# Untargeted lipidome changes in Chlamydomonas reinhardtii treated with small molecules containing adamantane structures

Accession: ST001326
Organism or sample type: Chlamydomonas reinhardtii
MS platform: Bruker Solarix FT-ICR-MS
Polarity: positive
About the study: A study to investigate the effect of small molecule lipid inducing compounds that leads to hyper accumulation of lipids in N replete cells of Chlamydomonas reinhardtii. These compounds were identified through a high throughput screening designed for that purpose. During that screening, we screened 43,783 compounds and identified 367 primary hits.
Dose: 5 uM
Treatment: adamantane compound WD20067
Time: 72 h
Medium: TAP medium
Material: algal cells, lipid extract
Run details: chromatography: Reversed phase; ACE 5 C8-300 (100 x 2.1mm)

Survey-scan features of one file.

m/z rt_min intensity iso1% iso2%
782.535 27.75 3.7e7 53 14
391.343 27.75 3.0e7 - -
784.709 27.75 2.8e7 20 -
1547.325 27.76 8.5e7 105 56
1548.221 27.76 2.1e7 48 -
1546.873 27.76 1.6e7 107 61
874.730 27.76 1.5e7 49 20
425.355 27.76 1.5e7 60 -
850.686 27.77 5.4e7 - -
782.681 27.78 3.6e8 - -
784.646 27.78 2.8e7 18 -
850.624 27.78 2.8e7 59 18
391.376 27.78 2.0e7 - -
391.852 27.78 1.7e7 - -
260.925 27.78 1.6e7 - -
736.529 27.78 1.2e7 47 -
391.831 27.79 4.4e7 - -
872.742 27.79 2.0e7 - -
391.845 27.79 1.9e7 - -
1548.147 27.79 1.7e7 - -
391.351 27.82 3.9e7 7 -
782.491 27.82 1.8e7 - -
782.702 27.83 1.3e8 - -
874.757 27.90 4.0e7 61 -
874.676 27.91 3.1e7 62 -
848.744 27.91 3.0e7 53 -
874.614 27.91 2.0e7 58 -
848.666 27.91 1.9e7 58 -
848.608 27.92 1.4e7 59 -
850.726 27.92 1.4e7 - -
848.713 27.94 2.4e7 61 -
734.537 27.98 3.7e7 48 -
710.533 28.08 2.5e7 43 13
748.568 28.13 1.2e7 - -
710.554 28.17 2.5e7 - -
876.771 28.18 3.7e7 57 21
1004.843 28.19 1.3e7 75 -
876.629 28.20 1.6e7 60 20
978.829 28.21 1.4e7 77 -
876.694 28.22 2.7e7 60 22
710.577 28.23 5.7e7 45 11
850.685 28.23 3.0e7 57 18
877.752 28.27 1.7e7 - -
762.494 28.31 2.7e7 50 15
710.479 28.31 2.2e7 45 11
355.270 28.34 1.6e7 43 -
763.612 28.35 2.2e7 - -
381.281 28.35 1.9e7 47 -
368.314 28.38 4.1e7 - -
762.547 28.39 9.6e7 - -
368.325 28.39 2.4e7 - -
381.295 28.39 1.6e7 44 -
710.527 28.40 8.1e7 44 11
762.608 28.40 4.3e7 - -
710.434 28.40 1.9e7 46 -
355.282 28.41 1.3e7 43 -
736.444 28.42 1.4e8 - -
184.150 28.42 2.1e7 - -
763.585 28.43 3.8e7 30 7
184.154 28.43 1.7e7 - -
710.553 28.44 5.8e7 44 12
763.550 28.44 4.2e7 - -
245.549 28.45 2.8e7 - -
1032.876 28.47 4.4e7 77 31
736.659 28.47 2.6e7 - -
184.150 28.47 1.8e7 - -
184.158 28.47 1.8e7 - -
1032.668 28.47 1.4e7 75 31
368.322 28.48 8.9e7 - -
762.581 28.48 7.5e7 - -
1032.771 28.48 3.6e7 77 29
245.864 28.48 1.4e7 - -
1006.763 28.49 3.6e7 74 28
368.336 28.49 1.9e7 - -
1006.664 28.49 1.5e7 73 26
1006.861 28.50 5.3e7 74 28
738.573 28.53 4.4e7 - -
736.685 28.58 2.9e7 - -
368.812 28.58 1.9e7 - -
368.764 28.58 1.2e7 24 -
762.442 28.60 2.6e7 45 13
368.314 28.60 2.2e7 - -
795.615 28.60 1.2e7 - -
736.550 28.61 3.1e9 - -
368.307 28.61 1.7e8 - -
245.545 28.61 1.2e8 - -
737.442 28.61 6.0e7 27 -
368.790 28.61 5.3e7 - -
184.160 28.61 1.9e7 - -
245.864 28.63 1.7e7 - -
736.591 28.64 3.0e8 - -
368.827 28.65 1.3e7 - -
737.541 28.67 3.2e8 - -
1472.133 28.67 2.9e7 98 48
184.158 28.67 2.6e7 - -
821.649 28.68 3.0e7 53 -
794.616 28.69 2.1e7 - -
736.526 28.70 2.0e8 - -
736.456 28.70 4.9e7 - -
368.291 28.72 3.1e8 - -
245.538 28.72 9.5e7 - -
245.550 28.72 4.3e7 - -
184.156 28.72 2.8e7 - -
368.320 28.73 1.2e8 - -
736.512 28.73 7.1e7 - -
736.671 28.73 2.8e7 - -
245.864 28.74 1.7e7 - -
368.284 28.75 2.3e7 - -
738.543 28.77 6.0e7 - -
368.777 28.79 5.2e7 - -
1473.046 28.79 1.7e7 - -
736.434 28.80 2.1e8 - -
736.491 28.80 2.1e8 - -
736.367 28.80 3.6e7 - -
368.262 28.85 3.0e7 - -
245.531 28.86 4.8e7 - -
794.577 28.86 1.7e7 - -
736.603 28.88 3.8e8 - -
368.277 28.88 1.3e8 8 -
184.150 28.88 3.4e7 - -
736.394 28.88 3.1e7 - -
245.525 28.88 2.8e7 - -
821.606 28.88 2.7e7 53 16
184.146 28.88 1.7e7 - -
245.546 28.89 5.1e7 - -
737.616 28.89 2.8e7 - -
245.520 28.90 2.3e7 - -
184.163 28.90 1.5e7 - -
736.674 28.98 1.8e7 - -
737.595 28.99 1.3e8 26 -
368.323 29.03 3.0e7 - -
736.625 29.04 5.4e7 - -
737.490 29.06 6.3e7 - -
184.149 29.12 1.6e7 - -
736.489 29.15 1.2e8 - -
245.549 29.15 1.8e7 - -
736.566 29.16 5.9e8 - -
738.492 29.16 1.6e7 19 -
737.569 29.23 1.0e8 - -
368.795 29.23 1.6e7 - -
736.633 29.24 4.6e7 - -
368.332 29.24 1.4e7 - -
368.294 29.26 4.7e7 5 -
736.412 29.27 2.0e7 - -
736.589 29.37 1.9e8 - -
368.315 29.45 1.4e7 - -
736.435 29.54 1.2e7 - -
736.639 29.56 2.2e7 - -
762.598 29.87 2.4e7 - -
738.560 30.04 1.4e7 20 -
737.573 30.22 3.9e7 - -
736.565 31.10 3.3e7 - -
738.581 34.56 3.8e7 - -
764.587 35.14 2.0e7 - -
739.587 35.22 3.2e7 - -
738.502 35.28 4.0e7 49 13
369.283 35.28 2.1e7 44 -
738.568 35.38 6.3e7 - -
738.582 35.47 6.2e7 - -
739.571 35.56 2.8e7 - -
738.568 35.93 5.0e7 - -
